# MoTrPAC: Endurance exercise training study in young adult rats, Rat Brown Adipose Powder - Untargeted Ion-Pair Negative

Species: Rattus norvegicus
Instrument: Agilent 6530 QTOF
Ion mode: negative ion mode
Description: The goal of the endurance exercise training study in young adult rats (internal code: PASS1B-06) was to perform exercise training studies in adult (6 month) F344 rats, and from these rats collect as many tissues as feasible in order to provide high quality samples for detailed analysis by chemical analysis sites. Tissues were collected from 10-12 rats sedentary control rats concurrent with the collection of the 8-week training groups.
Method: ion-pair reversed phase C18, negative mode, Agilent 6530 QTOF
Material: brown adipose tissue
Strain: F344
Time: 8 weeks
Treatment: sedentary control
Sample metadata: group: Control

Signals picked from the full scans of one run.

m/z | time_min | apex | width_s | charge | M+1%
116.929 | 1.18 | 6.3e3 | 5 | - | -
169.049 | 1.18 | 5.0e3 | 4 | - | -
325.126 | 1.23 | 9.7e3 | 4 | 1 | 21
375.154 | 1.23 | 8.6e3 | 4 | - | -
150.079 | 1.23 | 4.4e3 | 4 | - | -
284.100 | 1.23 | 3.9e3 | 4 | - | -
74.025 | 1.23 | 3.0e3 | 4 | - | -
345.144 | 1.24 | 9.4e3 | 4 | - | -
757.271 | 1.24 | 7.2e3 | 3 | - | -
696.246 | 1.24 | 6.0e3 | 3 | - | -
1007.303 | 1.24 | 5.7e3 | 4 | - | -
268.104 | 1.24 | 4.6e3 | 5 | - | -
632.257 | 1.24 | 3.9e3 | 5 | - | -
127.052 | 1.24 | 2.9e3 | 4 | - | -
528.108 | 1.24 | 2.5e3 | 6 | - | -
385.146 | 1.24 | 2.1e3 | 7 | - | -
1160.220 | 1.26 | 9.9e3 | 3 | 1 | 38
535.143 | 1.26 | 8.3e3 | 4 | - | -
339.064 | 1.26 | 7.7e3 | 7 | - | -
1015.255 | 1.26 | 7.6e3 | 4 | - | -
508.123 | 1.26 | 7.4e3 | 4 | - | -
919.259 | 1.26 | 6.4e3 | 4 | - | -
750.200 | 1.26 | 6.1e3 | 4 | - | -
875.218 | 1.26 | 4.8e3 | 4 | - | -
1036.209 | 1.26 | 4.2e3 | 3 | - | -
973.211 | 1.26 | 4.1e3 | 4 | - | -
911.193 | 1.26 | 3.8e3 | 3 | - | -
596.165 | 1.26 | 3.3e3 | 6 | - | -
723.181 | 1.26 | 3.0e3 | 3 | - | -
111.948 | 1.26 | 2.7e3 | 6 | - | -
903.150 | 1.26 | 2.2e3 | 4 | - | -
778.136 | 1.26 | 2.2e3 | 4 | - | -
616.131 | 1.28 | 9.9e3 | 4 | - | -
991.175 | 1.28 | 8.9e3 | 4 | - | -
1123.262 | 1.28 | 7.8e3 | 4 | - | -
966.135 | 1.28 | 6.7e3 | 4 | - | -
873.232 | 1.28 | 6.0e3 | 4 | - | -
998.247 | 1.28 | 6.0e3 | 4 | - | -
748.216 | 1.28 | 4.0e3 | 4 | - | -
304.073 | 1.28 | 3.4e3 | 7 | - | -
885.165 | 1.28 | 3.1e3 | 4 | - | -
521.035 | 1.28 | 3.0e3 | 5 | - | -
720.163 | 1.29 | 8.1e3 | 3 | - | -
89.025 | 1.29 | 3.5e3 | 7 | - | -
81.955 | 1.29 | 2.2e3 | 7 | - | -
769.279 | 1.31 | 7.2e3 | 4 | - | -
271.005 | 1.31 | 6.1e3 | 8 | - | -
466.125 | 1.31 | 5.9e3 | 7 | - | -
595.149 | 1.31 | 5.6e3 | 4 | - | -
767.243 | 1.31 | 4.5e3 | 3 | - | -
286.062 | 1.31 | 4.2e3 | 5 | - | -
278.982 | 1.31 | 3.1e3 | 4 | - | -
652.103 | 1.31 | 2.3e3 | 4 | - | -
118.052 | 1.33 | 9.6e3 | 9 | - | -
310.126 | 1.33 | 9.5e3 | 7 | 1 | 19
426.131 | 1.33 | 8.7e3 | 3 | - | -
298.115 | 1.33 | 3.9e3 | 7 | - | -
174.089 | 1.33 | 3.6e3 | 5 | - | -
454.136 | 1.33 | 3.5e3 | 6 | - | -
334.083 | 1.33 | 2.6e3 | 5 | - | -
131.083 | 1.33 | 2.3e3 | 5 | - | -
669.204 | 1.33 | 2.0e3 | 6 | - | -
166.030 | 1.34 | 5.6e3 | 4 | - | -
396.120 | 1.34 | 5.5e3 | 4 | - | -
1045.009 | 1.34 | 5.1e3 | 5 | - | -
408.134 | 1.34 | 4.5e3 | 4 | - | -
277.060 | 1.34 | 3.8e3 | 4 | - | -
345.100 | 1.34 | 3.7e3 | 5 | - | -
472.176 | 1.34 | 2.7e3 | 6 | - | -
370.148 | 1.34 | 2.4e3 | 4 | - | -
119.036 | 1.34 | 2.4e3 | 10 | - | -
157.037 | 1.34 | 2.1e3 | 5 | - | -
114.057 | 1.36 | 5.4e3 | 4 | - | -
431.196 | 1.36 | 3.8e3 | 5 | - | -
582.184 | 1.38 | 7.0e3 | 4 | - | -
98.008 | 1.38 | 6.7e3 | 4 | - | -
169.008 | 1.38 | 3.6e3 | 5 | - | -
341.109 | 1.38 | 3.1e3 | 5 | - | -
139.985 | 1.38 | 3.0e3 | 5 | - | -
598.189 | 1.39 | 8.7e3 | 3 | - | -
173.094 | 1.39 | 8.1e3 | 5 | - | -
346.017 | 1.39 | 2.3e3 | 5 | - | -
168.044 | 1.41 | 6.7e3 | 15 | - | -
552.168 | 1.41 | 6.5e3 | 4 | - | -
693.186 | 1.41 | 3.9e3 | 5 | - | -
103.041 | 1.41 | 2.7e3 | 7 | - | -
562.137 | 1.41 | 2.7e3 | 4 | - | -
391.082 | 1.41 | 2.4e3 | 4 | - | -
320.076 | 1.41 | 2.0e3 | 6 | - | -
121.089 | 1.43 | 8.9e3 | 6 | - | -
323.078 | 1.43 | 8.6e3 | 16 | - | -
211.002 | 1.43 | 7.3e3 | 6 | - | -
281.032 | 1.43 | 7.0e3 | 4 | - | -
299.138 | 1.43 | 6.8e3 | 6 | - | -
359.158 | 1.43 | 6.5e3 | 5 | - | -
464.097 | 1.43 | 5.5e3 | 5 | - | -
214.181 | 1.43 | 4.7e3 | 9 | - | -
349.092 | 1.43 | 4.6e3 | 8 | - | -
112.988 | 1.43 | 3.8e3 | 7 | - | -
314.028 | 1.43 | 3.8e3 | 13 | - | -
